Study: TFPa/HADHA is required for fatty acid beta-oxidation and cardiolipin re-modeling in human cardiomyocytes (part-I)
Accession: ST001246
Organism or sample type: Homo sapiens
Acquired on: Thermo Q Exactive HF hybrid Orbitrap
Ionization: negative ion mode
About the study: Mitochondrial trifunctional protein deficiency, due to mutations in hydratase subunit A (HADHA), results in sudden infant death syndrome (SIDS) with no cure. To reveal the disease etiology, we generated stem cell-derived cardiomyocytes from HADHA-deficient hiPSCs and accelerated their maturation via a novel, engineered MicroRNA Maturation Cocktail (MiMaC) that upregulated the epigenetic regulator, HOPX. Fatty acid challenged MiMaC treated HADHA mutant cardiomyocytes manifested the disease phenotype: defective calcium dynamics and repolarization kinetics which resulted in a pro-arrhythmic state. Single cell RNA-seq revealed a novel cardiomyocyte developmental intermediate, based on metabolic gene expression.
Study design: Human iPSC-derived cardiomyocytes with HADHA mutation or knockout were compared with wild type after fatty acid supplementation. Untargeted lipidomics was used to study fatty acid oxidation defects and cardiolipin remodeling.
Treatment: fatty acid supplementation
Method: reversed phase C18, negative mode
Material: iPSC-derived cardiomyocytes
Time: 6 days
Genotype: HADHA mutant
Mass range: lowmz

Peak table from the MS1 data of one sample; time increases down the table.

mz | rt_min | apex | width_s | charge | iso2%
121.0395 | 3.34 | 2.4e5 | 79 | - | -
316.1040 | 3.34 | 2.2e5 | 4 | - | -
156.0557 | 3.34 | 1.6e5 | 16 | - | -
404.3097 | 3.34 | 1.5e5 | 3 | - | -
383.1744 | 3.34 | 1.3e5 | 6 | - | -
212.1336 | 3.35 | 6.6e5 | 4 | - | -
297.2435 | 3.35 | 1.2e5 | 3 | - | -
1043.3371 | 3.36 | 2.8e5 | 5 | - | -
181.0086 | 3.36 | 1.2e5 | 3 | - | -
115.9194 | 3.37 | 7.5e5 | 2 | - | -
133.0396 | 3.37 | 1.6e5 | 6 | - | -
212.0152 | 3.38 | 5.9e5 | 5 | - | -
132.0556 | 3.38 | 3.3e5 | 46 | - | -
157.0510 | 3.38 | 2.3e5 | 75 | - | -
791.4881 | 3.39 | 3.1e5 | 3 | 1 | -
212.9257 | 3.39 | 2.0e5 | 5 | - | -
211.2280 | 3.39 | 2.0e5 | 5 | - | -
215.8967 | 3.39 | 1.5e5 | 11 | - | -
461.2493 | 3.39 | 1.4e5 | 1 | - | -
369.2409 | 3.40 | 5.1e5 | 26 | - | -
139.0059 | 3.40 | 2.2e5 | 6 | - | -
146.0237 | 3.41 | 1.2e5 | 4 | - | -
461.3638 | 3.44 | 6.5e5 | 3 | 1 | -
212.0212 | 3.44 | 4.7e5 | 6 | - | -
445.3690 | 3.44 | 2.3e5 | 4 | - | -
232.9653 | 3.44 | 1.3e5 | 3 | - | -
483.3608 | 3.45 | 1.4e5 | 2 | - | -
694.4675 | 3.45 | 3.7e5 | 2 | 1 | -
463.3798 | 3.45 | 3.4e5 | 4 | 1 | -
741.4729 | 3.45 | 2.8e5 | 3 | 1 | -
116.9712 | 3.45 | 2.3e5 | 16 | - | -
431.3381 | 3.46 | 2.0e5 | 2 | - | -
303.2330 | 3.46 | 1.4e5 | 20 | - | -
680.4512 | 3.46 | 1.3e5 | 2 | - | -
409.3688 | 3.47 | 3.7e5 | 4 | 1 | -
212.0651 | 3.47 | 9.3e5 | 21 | - | -
297.2798 | 3.47 | 2.8e5 | 2 | - | -
212.0933 | 3.47 | 2.3e5 | 6 | - | -
212.0523 | 3.47 | 1.7e5 | 3 | - | -
208.3493 | 3.47 | 1.3e5 | 2 | - | -
212.1001 | 3.47 | 1.3e5 | 4 | - | -
116.9273 | 3.49 | 9.1e5 | 2 | - | -
361.3114 | 3.49 | 5.3e5 | 3 | 1 | -
841.5035 | 3.49 | 3.9e5 | 2 | 1 | -
119.9458 | 3.49 | 4.6e5 | 16 | - | -
117.9275 | 3.49 | 1.7e5 | 10 | - | -
394.2631 | 3.50 | 7.9e5 | 24 | 1 | -
401.3273 | 3.50 | 3.0e5 | 3 | - | -
156.9800 | 3.50 | 2.9e5 | 48 | - | -
423.3270 | 3.50 | 2.6e5 | 3 | - | -
139.0059 | 3.50 | 1.8e5 | 4 | - | -
159.9780 | 3.50 | 1.7e5 | 23 | - | -
121.9428 | 3.50 | 1.5e5 | 21 | - | -
131.0352 | 3.50 | 1.3e5 | 10 | - | -
370.2440 | 3.50 | 1.3e5 | 7 | - | -
143.9904 | 3.51 | 1.6e5 | 11 | - | -
246.9812 | 3.52 | 1.8e5 | 14 | - | -
212.0968 | 3.52 | 1.2e5 | 9 | - | -
867.5194 | 3.52 | 2.3e5 | 3 | 1 | -
122.0348 | 3.53 | 2.5e5 | 72 | - | -
116.9197 | 3.53 | 1.4e5 | 8 | - | -
459.3480 | 3.53 | 1.2e5 | 2 | - | -
368.2473 | 3.54 | 2.9e5 | 33 | - | -
459.3270 | 3.54 | 2.8e5 | 2 | 1 | -
243.9531 | 3.54 | 1.8e5 | 24 | - | -
144.0193 | 3.54 | 1.3e5 | 5 | - | -
768.4916 | 3.54 | 1.2e5 | 4 | - | -
114.9351 | 3.55 | 2.5e5 | 38 | - | -
208.3541 | 3.55 | 1.4e5 | 5 | - | -
583.3777 | 3.56 | 1.4e5 | 2 | - | -
115.9195 | 3.57 | 7.5e5 | 3 | - | -
443.2479 | 3.57 | 5.2e5 | 3 | 1 | -
743.4871 | 3.57 | 5.1e5 | 4 | 1 | 15
607.4223 | 3.57 | 2.9e5 | 3 | - | -
767.4881 | 3.57 | 2.6e5 | 6 | - | -
212.0900 | 3.58 | 4.1e5 | 33 | - | -
742.5049 | 3.59 | 2.9e5 | 2 | - | -
844.5228 | 3.59 | 2.4e5 | 2 | - | -
139.0059 | 3.59 | 2.3e5 | 6 | - | -
212.9275 | 3.59 | 1.7e5 | 5 | - | -
160.9729 | 3.60 | 1.6e5 | 28 | - | -
875.5078 | 3.60 | 1.6e5 | 5 | 1 | -
212.0474 | 3.61 | 1.5e5 | 2 | - | -
116.9273 | 3.61 | 8.5e5 | 2 | - | -
101.9325 | 3.62 | 4.6e5 | 32 | - | -
116.0242 | 3.62 | 2.2e5 | 70 | - | -
638.4201 | 3.62 | 1.8e5 | 2 | 1 | -
819.5197 | 3.63 | 8.1e5 | 3 | 1 | 17
159.9746 | 3.63 | 5.7e5 | 59 | 1 | -
396.3485 | 3.63 | 1.2e5 | 2 | - | -
212.0202 | 3.64 | 6.5e5 | 2 | 1 | -
102.9307 | 3.64 | 1.6e5 | 29 | - | -
505.3328 | 3.64 | 1.4e5 | 2 | - | -
223.0279 | 3.65 | 9.3e5 | 3 | - | -
149.0085 | 3.65 | 7.9e5 | 3 | - | -
212.1303 | 3.65 | 7.4e5 | 11 | - | -
719.1502 | 3.65 | 6.7e5 | 3 | 1 | 80
843.5195 | 3.65 | 5.4e5 | 3 | 1 | 22
746.1692 | 3.65 | 4.9e5 | 2 | 1 | 38
297.0473 | 3.65 | 4.5e5 | 3 | - | -
240.0585 | 3.65 | 3.3e5 | 3 | - | -
241.0563 | 3.65 | 3.0e5 | 2 | - | -
851.5071 | 3.65 | 2.9e5 | 3 | - | -
481.3309 | 3.65 | 2.8e5 | 30 | - | -
855.5054 | 3.65 | 2.1e5 | 6 | 1 | -
387.0976 | 3.65 | 1.9e5 | 2 | - | -
220.0198 | 3.65 | 1.5e5 | 7 | - | -
925.5233 | 3.65 | 1.3e5 | 3 | 1 | -
314.0781 | 3.66 | 9.0e5 | 3 | - | -
166.0396 | 3.66 | 8.7e5 | 3 | 1 | -
212.0159 | 3.66 | 7.0e5 | 5 | - | -
315.0751 | 3.66 | 6.2e5 | 3 | - | -
225.0618 | 3.66 | 2.5e5 | 3 | - | -
212.0933 | 3.66 | 2.2e5 | 15 | - | -
116.9273 | 3.67 | 9.5e5 | 4 | - | -
212.0183 | 3.67 | 7.8e5 | 16 | - | -
459.3483 | 3.67 | 7.6e5 | 2 | 1 | -
640.4358 | 3.67 | 1.4e5 | 2 | - | -
357.3012 | 3.67 | 1.2e5 | 2 | - | -
1167.7016 | 3.68 | 1.7e5 | 3 | 1 | -
215.0811 | 3.69 | 1.5e5 | 3 | - | -
212.9265 | 3.70 | 1.9e5 | 5 | - | -
211.2273 | 3.70 | 1.9e5 | 5 | - | -
212.0590 | 3.71 | 3.4e5 | 24 | - | -
116.9713 | 3.71 | 1.8e5 | 10 | - | -
445.3540 | 3.71 | 1.7e5 | 4 | - | -
479.3746 | 3.73 | 2.6e5 | 3 | 1 | -
869.5350 | 3.73 | 1.6e5 | 3 | 1 | -
962.3254 | 3.74 | 5.3e5 | 2 | 1 | 28
539.3956 | 3.74 | 1.7e5 | 3 | 1 | -
127.0001 | 3.75 | 1.0e6 | 11 | - | -
945.3379 | 3.75 | 4.2e5 | 2 | 1 | 28
935.3092 | 3.75 | 3.8e5 | 2 | 1 | 44
1059.3156 | 3.75 | 2.5e5 | 2 | - | -
212.0489 | 3.75 | 1.3e5 | 11 | - | -
525.3801 | 3.76 | 1.3e5 | 5 | - | -
127.0002 | 3.76 | 8.0e5 | 2 | - | -
212.0900 | 3.76 | 4.0e5 | 32 | - | -
881.5207 | 3.77 | 3.6e5 | 5 | 1 | -
719.4886 | 3.77 | 2.8e5 | 4 | 1 | -
716.4325 | 3.77 | 2.5e5 | 3 | - | -
797.5261 | 3.77 | 1.5e5 | 4 | - | -
212.1285 | 3.78 | 6.5e5 | 2 | - | -
212.0556 | 3.79 | 3.1e5 | 9 | - | -
211.2286 | 3.79 | 2.1e5 | 5 | - | -
425.3063 | 3.79 | 2.0e5 | 3 | - | -
901.5234 | 3.80 | 1.9e5 | 4 | 1 | -
212.1333 | 3.80 | 6.2e5 | 6 | - | -
144.0192 | 3.81 | 1.3e5 | 5 | - | -
116.9273 | 3.82 | 9.6e5 | 10 | - | -
675.3909 | 3.82 | 1.4e5 | 7 | 1 | -
143.9904 | 3.82 | 1.2e5 | 4 | - | -
363.3270 | 3.84 | 2.0e5 | 3 | 1 | -
519.3485 | 3.84 | 1.4e5 | 3 | - | -
106.0398 | 3.85 | 5.2e5 | 54 | - | -
777.5780 | 3.85 | 1.3e5 | 2 | - | -
146.0237 | 3.85 | 1.3e5 | 11 | - | -
877.5224 | 3.86 | 5.0e5 | 3 | 1 | -
831.5052 | 3.86 | 4.6e5 | 3 | 1 | -
845.5348 | 3.86 | 4.3e5 | 5 | 1 | 21
827.5072 | 3.86 | 3.1e5 | 3 | 1 | -
508.3498 | 3.86 | 2.8e5 | 37 | 1 | -
142.0192 | 3.86 | 2.2e5 | 26 | - | -
853.4782 | 3.86 | 1.9e5 | 3 | 1 | 48
803.4618 | 3.86 | 1.3e5 | 2 | - | -
212.0590 | 3.86 | 3.5e5 | 16 | - | -
542.3705 | 3.87 | 2.4e5 | 2 | - | -
880.4963 | 3.87 | 1.4e5 | 2 | - | -
648.3713 | 3.87 | 1.3e5 | 4 | - | -
515.3511 | 3.88 | 3.2e5 | 3 | 1 | 30
479.3744 | 3.88 | 1.6e5 | 3 | - | -
136.0505 | 3.88 | 1.3e5 | 17 | - | -
212.0651 | 3.88 | 7.2e5 | 20 | - | -
881.5219 | 3.88 | 3.0e5 | 3 | 1 | -
834.5881 | 3.88 | 1.4e5 | 1 | - | -
111.0188 | 3.88 | 1.2e5 | 23 | - | -
769.5035 | 3.89 | 5.5e5 | 4 | 1 | -
523.4006 | 3.89 | 2.8e5 | 3 | 1 | -
509.3850 | 3.89 | 2.6e5 | 3 | - | -
903.5386 | 3.90 | 1.8e5 | 2 | 1 | -
212.9256 | 3.91 | 1.9e5 | 3 | - | -
461.3640 | 3.91 | 1.4e5 | 4 | - | -
744.1407 | 3.91 | 1.3e5 | 2 | - | -
829.4785 | 3.91 | 2.4e5 | 4 | 1 | 44
743.1409 | 3.91 | 1.7e5 | 2 | - | -
853.5222 | 3.92 | 5.4e5 | 4 | 1 | -
141.0001 | 3.92 | 5.3e5 | 55 | 1 | -
839.5065 | 3.92 | 2.3e5 | 3 | 1 | -
192.8797 | 3.92 | 1.7e5 | 3 | - | -
442.3984 | 3.93 | 3.4e5 | 3 | 1 | -
856.4964 | 3.93 | 1.6e5 | 3 | - | -
437.4000 | 3.94 | 3.2e5 | 5 | 1 | -
694.5041 | 3.94 | 2.9e5 | 3 | 1 | -
212.1296 | 3.95 | 8.0e5 | 8 | - | -
907.5357 | 3.95 | 5.3e5 | 3 | 1 | -
537.3801 | 3.95 | 1.0e6 | 3 | 1 | 9
523.3642 | 3.95 | 5.4e5 | 3 | 1 | -
119.9458 | 3.95 | 1.3e5 | 2 | - | -
477.3589 | 3.95 | 1.3e5 | 1 | - | -
513.3357 | 3.95 | 1.2e5 | 2 | - | -
